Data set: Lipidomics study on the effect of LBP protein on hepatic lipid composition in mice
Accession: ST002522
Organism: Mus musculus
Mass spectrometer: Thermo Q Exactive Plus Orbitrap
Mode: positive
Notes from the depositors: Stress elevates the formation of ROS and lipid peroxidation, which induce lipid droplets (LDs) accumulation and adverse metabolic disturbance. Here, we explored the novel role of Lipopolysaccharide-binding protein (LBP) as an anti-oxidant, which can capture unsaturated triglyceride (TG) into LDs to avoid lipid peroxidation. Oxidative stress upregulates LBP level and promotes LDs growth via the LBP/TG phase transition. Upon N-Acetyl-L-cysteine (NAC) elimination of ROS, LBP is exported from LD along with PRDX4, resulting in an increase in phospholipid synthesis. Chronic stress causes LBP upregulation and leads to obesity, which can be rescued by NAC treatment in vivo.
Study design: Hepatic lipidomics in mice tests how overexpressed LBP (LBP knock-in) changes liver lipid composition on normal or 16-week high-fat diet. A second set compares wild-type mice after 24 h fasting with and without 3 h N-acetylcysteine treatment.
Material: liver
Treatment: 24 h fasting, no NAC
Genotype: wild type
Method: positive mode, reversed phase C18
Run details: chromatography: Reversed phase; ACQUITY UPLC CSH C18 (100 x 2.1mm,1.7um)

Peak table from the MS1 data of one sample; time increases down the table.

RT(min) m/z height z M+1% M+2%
3.25 532.3729 4.9e6 1 26 4
3.25 379.2811 2.1e6 1 24 -
3.25 765.5420 1.2e6 1 41 -
3.25 232.0611 1.2e6 - - -
3.25 415.2357 1.2e6 1 30 -
3.25 830.5533 6.6e5 1 44 -
3.25 460.2686 6.2e5 - - -
3.25 870.5472 5.4e5 - - -
3.25 246.2423 5.3e5 - - -
3.27 544.3380 1.1e7 1 32 -
3.27 344.2610 1.0e7 1 21 5
3.27 510.3912 1.0e7 1 28 5
3.27 568.3388 1.0e7 1 34 8
3.27 454.2921 7.3e6 1 24 3
3.27 526.2915 4.6e6 1 34 -
3.27 480.3082 3.7e6 1 30 -
3.27 498.3451 3.4e6 1 10 -
3.27 521.3434 3.4e6 - - -
3.27 502.2914 2.8e6 1 27 -
3.27 441.2516 2.1e6 1 25 -
3.27 806.5684 1.4e6 1 40 -
3.27 476.2747 1.4e6 1 30 -
3.27 520.2806 1.3e6 1 27 -
3.27 576.3419 1.1e6 1 28 -
3.27 944.7167 1.1e6 1 40 -
3.27 854.5521 9.8e5 1 55 -
3.27 356.3150 8.8e5 - - -
3.27 494.3238 8.7e5 1 31 -
3.27 415.2110 8.3e5 1 33 -
3.27 760.5815 7.2e5 - - -
3.27 856.5687 6.8e5 1 49 23
3.27 478.2929 6.7e5 - - -
3.27 786.5991 6.5e5 1 64 -
3.27 318.2996 5.8e5 1 20 -
3.27 755.5008 5.8e5 - - -
3.27 935.6086 5.7e5 1 44 -
3.27 300.2890 5.6e5 - - -
3.27 838.5579 5.4e5 1 49 -
3.27 406.3288 5.3e5 - - -
3.27 337.1663 5.2e5 - - -
3.29 758.5688 1.8e6 1 50 -
3.29 947.6449 1.6e6 1 40 -
3.29 969.7295 1.5e6 1 58 21
3.29 782.5670 1.2e6 1 65 29
3.29 810.5989 5.7e5 - - -
3.29 378.2971 5.3e5 - - -
3.31 566.2782 7.0e5 1 36 -
3.31 536.4069 6.7e5 - - -
3.33 488.3104 4.8e6 1 23 -
3.33 370.2768 1.3e6 1 27 -
3.36 228.1956 1.5e6 1 13 -
3.36 548.2744 7.1e5 1 33 -
3.38 408.3077 6.7e6 1 25 4
3.38 404.3152 2.0e6 1 28 -
3.38 943.7136 2.0e6 - - -
3.38 424.2818 1.7e6 1 26 -
3.38 250.1774 1.5e6 - - -
3.38 266.1722 1.0e6 - - -
3.38 872.7686 1.0e6 - - -
3.38 879.7394 1.0e6 1 66 -
3.38 426.2972 8.4e5 1 39 -
3.38 881.7537 7.5e5 1 47 29
3.38 431.3835 7.5e5 1 26 -
3.38 905.7546 6.6e5 1 51 -
3.38 808.5802 6.5e5 1 43 -
3.38 903.7395 6.3e5 1 57 -
3.38 362.3021 6.3e5 - - -
3.38 244.1904 5.7e5 - - -
3.38 524.2745 5.5e5 1 30 -
3.40 780.5506 9.7e5 1 59 -
3.40 877.7246 9.2e5 - - -
3.40 828.5471 6.5e5 1 51 -
3.40 298.3463 5.4e5 1 27 -
3.40 804.5496 5.4e5 1 43 -
3.42 542.3211 7.9e6 1 29 -
3.42 590.3212 5.6e6 1 33 7
3.42 566.3207 4.7e6 1 33 -
3.42 534.2951 2.9e6 1 28 -
3.42 468.3452 1.4e6 - - -
3.42 448.2789 6.8e5 1 32 -
3.42 540.3042 5.3e5 - - -
3.44 430.3634 7.3e5 1 23 -
3.44 558.2945 5.2e5 1 31 -
3.46 586.3088 6.3e5 - - -
3.46 614.3403 6.0e5 - - -
3.48 539.3485 2.2e6 1 33 7
3.51 517.3666 5.5e5 - - -
3.53 531.4490 6.4e5 1 31 -
3.55 398.4349 1.4e6 1 24 -
3.55 491.4567 6.0e5 1 29 -
3.55 551.3483 5.8e5 1 30 -
3.57 447.3361 5.9e5 1 42 -
3.64 565.3638 1.3e6 1 31 7
3.64 852.5358 6.0e5 - - -
3.67 293.2469 5.9e5 1 23 -
3.67 467.1185 5.5e5 1 13 59
3.67 344.0753 5.5e5 1 16 44
3.67 466.1105 5.3e5 - - -
3.67 512.1763 5.3e5 1 25 61
3.73 328.3204 5.2e5 1 23 -
3.83 343.2625 9.5e5 1 24 -
3.85 316.3085 5.3e5 2 41 -
3.94 552.4018 2.3e6 1 32 6
3.94 455.3337 1.3e6 1 27 4
3.97 603.3803 6.0e5 1 39 -
4.10 574.3833 1.0e6 1 32 -
4.10 284.2942 8.9e5 1 16 -
4.10 578.4173 6.2e5 1 37 -
4.13 409.2730 6.2e5 - - -
4.15 510.3549 7.2e6 1 27 -
4.15 482.3235 7.1e6 1 25 5
4.15 454.2921 1.9e6 1 25 -
4.15 532.3367 9.7e5 1 34 -
4.15 502.2917 9.3e5 - - -
4.15 423.3437 8.4e5 1 29 -
4.17 874.7839 1.5e6 1 58 -
4.17 758.5683 1.1e6 1 45 -
4.17 480.3081 1.1e6 - - -
4.17 782.5690 9.4e5 1 46 26
4.17 806.5680 9.4e5 1 48 -
4.17 786.5991 5.7e5 1 47 -
4.20 872.7687 9.7e5 1 67 -
4.20 310.3097 9.7e5 1 18 -
4.20 506.1905 5.9e5 - - -
4.20 295.9560 5.6e5 - - -
4.20 471.3000 5.6e5 - - -
4.20 452.2689 5.5e5 - - -
4.20 896.7690 5.2e5 - - -
4.22 394.2622 1.2e6 1 20 -
4.24 416.3492 2.3e6 1 29 5
4.24 536.3705 1.1e6 1 43 -
4.24 394.3673 1.0e6 1 28 -
4.24 255.9437 7.0e5 - - -
4.26 319.2625 1.8e6 1 24 -
4.26 812.5409 1.1e6 1 53 -
4.26 879.7394 1.0e6 1 56 -
4.26 877.7250 7.9e5 1 58 -
4.26 881.7533 5.4e5 1 49 -
4.29 518.3212 1.3e7 1 26 -
4.29 546.3523 6.6e6 1 31 6
4.29 544.3383 3.2e6 1 31 -
4.29 542.3210 3.1e6 1 30 -
4.29 590.3213 2.1e6 1 31 -
4.29 566.3209 1.8e6 1 33 -
4.29 780.5504 7.6e5 - - -
4.29 860.5403 6.8e5 1 48 -
4.29 534.2950 6.5e5 1 32 -
4.29 903.7400 5.9e5 - - -
4.29 836.5417 5.8e5 1 59 -
4.31 558.4358 3.9e6 1 38 11
4.31 975.7768 2.3e6 1 64 -
4.31 504.3054 1.2e6 1 29 -
4.31 719.5606 5.6e5 - - -
4.33 232.0611 1.2e6 1 10 -
4.33 401.3407 9.9e5 - - -
4.33 814.5579 6.4e5 1 47 -
4.36 568.3388 2.8e6 1 35 8
4.36 522.3551 1.8e6 1 31 -
4.36 768.5774 1.6e6 - - -
4.36 526.2922 1.5e6 1 35 -
4.36 838.5578 1.1e6 1 49 -
4.36 500.4665 1.0e6 1 36 -
4.36 442.3650 6.5e5 1 20 -
4.36 781.5772 5.7e5 - - -
4.36 796.5102 5.2e5 1 45 -
4.38 746.5946 8.3e6 - - -
4.38 524.3704 7.6e6 1 29 5
4.38 443.2672 7.5e6 1 23 3
4.38 769.5730 7.0e6 1 46 12
4.38 742.6363 5.3e6 1 44 13
4.38 763.5649 5.2e6 1 46 12
4.38 485.5033 4.4e6 1 36 5
4.38 765.6022 4.2e6 1 46 12
4.38 381.2967 4.1e6 1 22 5
4.38 801.5750 3.8e6 1 46 13
4.38 520.3401 3.2e6 1 27 -
4.38 769.6433 1.7e6 1 38 -
4.38 484.2939 1.5e6 1 26 -
4.38 762.5676 1.2e6 - - -
4.38 741.6399 1.2e6 - - -
4.38 790.5585 1.0e6 1 49 -
4.38 764.6054 1.0e6 - - -
4.38 760.6454 9.4e5 1 40 -
4.38 503.3250 7.5e5 1 31 -
4.38 786.5508 6.3e5 1 38 94
4.38 830.5534 5.7e5 - - -
4.38 427.2900 5.4e5 1 41 -
4.38 739.6051 5.4e5 - - -
4.40 716.4004 2.1e6 1 50 18
4.40 744.4337 1.1e6 1 61 22
4.40 359.3147 5.7e5 - - -
4.42 557.4422 1.4e6 2 67 -
4.47 721.3557 2.3e6 1 50 18
4.47 840.5731 9.9e5 - - -
4.47 437.1928 6.4e5 - - -
4.49 785.5470 1.2e6 - - -
4.49 423.3359 6.9e5 1 42 -
4.49 336.3252 6.7e5 1 29 -
4.49 854.5528 6.4e5 1 54 -
4.51 391.2835 5.6e6 1 25 4
4.51 413.2655 5.6e6 1 28 3
4.51 429.2394 5.3e5 1 26 -
4.56 436.3413 1.3e6 1 32 6
4.60 456.4404 1.2e7 1 30 5
4.63 862.5554 6.5e5 1 48 -
4.65 312.3253 7.3e5 1 24 -
4.69 300.2713 8.5e6 1 20 5
4.69 295.2626 1.2e6 1 22 -
4.69 538.4225 7.0e5 1 33 -
4.69 283.2448 6.5e5 1 25 -
4.72 449.3520 1.2e6 1 35 7
4.72 372.2924 8.1e5 1 22 -
4.72 263.2365 8.0e5 1 21 -
4.76 755.5592 4.1e6 1 46 14
4.76 498.2876 1.7e6 1 28 -
4.76 480.2773 1.6e6 1 26 -
4.76 738.5328 1.0e6 1 47 13
4.81 338.3409 1.6e6 1 24 -
4.81 407.3848 7.4e5 1 26 -
4.87 494.3597 1.0e6 - - -
4.90 643.2919 8.3e6 1 35 7
4.90 694.3993 8.0e6 1 37 9
4.90 684.3188 1.7e6 1 47 11
4.90 1263.5937 6.0e5 1 99 38
4.90 1258.6390 5.8e5 1 73 -
4.92 665.3481 5.1e6 - - -
4.92 679.3633 2.7e6 1 39 66
4.92 659.2662 1.8e6 1 40 14
4.92 326.2868 1.0e6 1 22 -
4.94 1286.6691 7.9e5 1 73 31
4.94 680.3851 7.0e5 - - -
5.03 439.4249 1.0e6 1 26 -
5.03 490.4248 8.6e5 1 38 -
5.03 416.3495 8.2e5 1 29 -
5.03 496.3736 6.0e5 - - -
5.06 567.3792 3.9e6 1 37 5
5.06 545.3976 1.2e6 - - -
5.06 394.3671 9.5e5 1 30 -
5.06 308.0430 5.6e5 - - -
5.06 590.4562 5.4e5 1 37 -
5.08 471.1047 7.0e5 1 45 53
5.10 574.4372 5.5e6 1 39 9
5.10 473.3173 3.8e6 1 29 5
5.10 518.3752 3.0e6 1 35 6
5.10 546.4042 7.1e5 1 39 -
5.10 490.3438 5.4e5 1 25 -
5.12 560.4219 2.3e6 1 34 7
5.17 579.3794 1.5e6 1 35 6
5.17 593.3958 9.7e5 1 35 7
5.24 605.3957 1.3e6 1 32 7
5.56 884.5421 7.5e6 1 56 18
5.56 385.2729 3.3e6 1 28 4
5.56 580.4329 1.6e6 1 32 7
5.56 867.5158 1.3e6 1 56 -
5.56 889.4975 1.1e6 1 53 17
5.56 912.5734 7.5e5 1 59 21
5.59 844.5452 6.5e5 1 51 -
5.59 1011.6166 6.4e5 1 66 21
5.61 774.5632 2.4e6 1 44 -
5.68 904.8286 7.6e5 - - -
5.68 926.8147 7.3e5 - - -
5.68 588.4534 6.8e5 1 38 -
5.68 928.8298 6.4e5 1 59 -
5.68 460.2685 5.2e5 - - -
5.77 528.4976 1.8e6 1 38 -
5.77 321.3144 1.6e6 1 23 -
5.77 810.5266 1.1e6 1 45 -
5.77 780.5150 6.3e5 1 44 -
5.80 872.7681 2.3e6 - - -
5.80 925.5183 2.0e6 - - -
5.80 778.4996 7.2e5 1 55 -
5.80 480.3078 6.5e5 1 27 -
5.80 538.3843 5.7e5 1 31 -
5.82 774.5628 5.7e6 1 43 13
5.82 361.2727 4.8e6 1 26 -
5.82 822.5628 4.4e6 1 48 27
5.82 843.5153 4.2e6 1 45 9
5.82 482.3233 3.0e6 1 26 -
5.82 814.5577 2.2e6 1 46 -
5.82 360.3226 1.9e6 1 21 -
5.82 586.4671 1.7e6 1 46 10
5.82 786.5271 1.6e6 1 53 29
5.82 790.5583 1.6e6 1 46 20
5.82 422.3982 1.5e6 1 28 -
5.82 568.3385 1.5e6 1 33 7
5.82 520.3392 1.4e6 - - -
5.82 526.2920 1.4e6 - - -
5.82 796.5099 1.3e6 1 59 -
5.82 454.2919 1.3e6 1 22 -
5.82 444.3802 1.2e6 1 33 -
5.82 762.5055 1.1e6 1 57 -
5.82 825.5055 9.8e5 1 50 17
5.82 927.5321 9.6e5 1 46 16
5.82 502.2919 6.4e5 1 29 -
5.82 942.5446 5.9e5 1 63 -
5.82 335.2571 5.5e5 - - -
5.82 756.5521 5.3e5 1 43 -
5.84 798.5624 2.5e6 1 49 -
5.84 865.4971 1.1e6 1 42 -
5.84 590.4413 7.1e5 1 32 -
5.84 422.2929 6.7e5 1 25 -
5.84 804.5520 6.4e5 1 48 -
5.86 496.3388 7.0e6 1 26 6
5.86 874.7832 3.5e6 1 57 -
5.86 524.3702 2.4e6 1 32 8
5.86 898.7834 2.3e6 1 53 -
5.86 900.7984 2.2e6 1 56 -
5.86 876.7979 2.1e6 1 51 30
5.86 873.7715 1.5e6 - - -
5.86 896.7686 1.0e6 1 60 -
5.86 922.7835 5.8e5 1 60 -
5.89 513.5345 4.8e6 1 38 8
5.89 758.5679 1.4e6 1 52 -
5.89 780.5521 1.0e6 1 44 -
5.89 782.5672 9.4e5 1 49 21
5.89 806.5676 9.2e5 1 66 -
5.89 750.5055 8.3e5 1 33 -
5.89 522.3551 8.1e5 - - -
5.89 232.0610 8.0e5 - - -
5.89 840.5696 7.6e5 1 46 -
5.89 812.5418 6.5e5 - - -
5.89 760.5814 6.5e5 - - -
5.89 566.3207 6.3e5 1 36 -
5.91 518.3209 3.5e6 1 27 -
5.91 820.5464 2.0e6 1 49 -
5.91 796.5458 1.6e6 1 50 -
5.91 798.5248 1.2e6 1 50 20
5.91 546.3523 1.1e6 1 34 -
5.91 877.7251 9.5e5 1 57 -
5.91 542.3209 8.9e5 1 30 -
5.91 926.5215 8.9e5 - - -
5.91 848.7680 8.3e5 1 62 -
5.91 590.3212 6.9e5 1 50 -
5.91 932.6223 5.8e5 1 62 -
5.93 886.5569 4.5e6 1 52 21
5.93 844.5485 1.5e6 1 50 -
5.93 544.3385 1.4e6 1 30 -
5.93 879.7391 1.3e6 1 60 -
5.93 387.2894 9.5e5 1 32 -
5.93 903.7400 7.9e5 1 69 -
5.93 881.7531 7.6e5 1 48 27
5.93 846.5599 7.3e5 1 52 -
5.93 905.7551 6.8e5 1 55 -
5.93 869.5310 6.7e5 - - -
5.93 848.5780 5.8e5 1 54 -
5.93 419.3146 5.7e5 1 36 -
5.93 527.2955 5.3e5 - - -
5.95 955.5676 7.2e6 1 61 24
5.95 961.6493 3.5e6 - - -
5.95 297.2781 3.4e6 1 20 -
5.95 963.6651 9.6e5 1 24 -
5.95 800.5761 6.6e5 1 64 -
5.95 265.2520 5.8e5 - - -
5.97 337.2728 1.2e7 1 22 2
5.97 385.2728 1.1e7 1 27 -
5.97 819.5154 9.1e6 1 50 13
5.97 801.5043 2.2e6 1 51 18
5.97 772.5471 1.9e6 1 50 -
5.97 794.5297 1.3e6 1 47 -
5.97 976.6626 9.9e5 1 47 -
5.99 841.4972 2.1e6 1 48 -
5.99 451.3672 2.0e6 1 28 -
5.99 864.5731 9.5e5 1 65 -
5.99 863.4794 8.5e5 1 54 -
5.99 1655.0499 6.5e5 1 125 -
6.04 770.5319 5.2e5 1 46 -
6.13 340.3567 9.9e5 1 26 -
6.16 822.5630 4.2e6 1 53 -
6.16 783.5910 7.3e5 1 56 18
6.25 698.4990 2.7e6 1 46 11
6.25 670.4677 2.1e6 1 41 11
6.25 754.5610 1.1e6 1 53 15
6.25 740.5460 1.0e6 1 49 18
6.27 812.5424 4.7e6 1 54 18
6.27 361.2728 1.5e6 1 25 -
6.27 795.5159 1.3e6 - - -
6.27 817.4979 8.2e5 1 48 -
6.27 840.5724 8.1e5 1 48 -
6.27 883.5825 7.8e5 1 45 -
6.30 886.5575 1.5e6 1 57 18
6.30 862.5582 6.1e5 1 50 -
6.32 796.5479 1.1e6 1 49 -
6.32 780.5521 5.3e5 1 44 -
6.37 328.3024 2.5e6 1 21 5
6.41 702.5063 2.4e6 1 38 10
6.41 820.5459 1.0e6 1 49 -
6.43 788.5426 6.4e6 1 48 14
6.43 337.2729 4.2e6 1 22 -
6.43 798.5627 2.8e6 1 48 -
6.43 771.5157 1.9e6 1 45 13
6.43 780.5160 1.6e6 1 45 15
6.43 793.4979 1.2e6 1 46 -
6.43 816.5733 1.2e6 1 51 14
6.46 802.5365 2.3e6 1 49 15
6.46 774.5630 1.2e6 1 46 29
6.46 467.4562 9.2e5 1 32 -
6.46 422.3983 8.8e5 1 26 -
6.46 924.5585 5.6e5 1 50 -
6.48 852.5525 7.1e5 1 60 -
6.50 595.4111 1.1e6 1 35 7
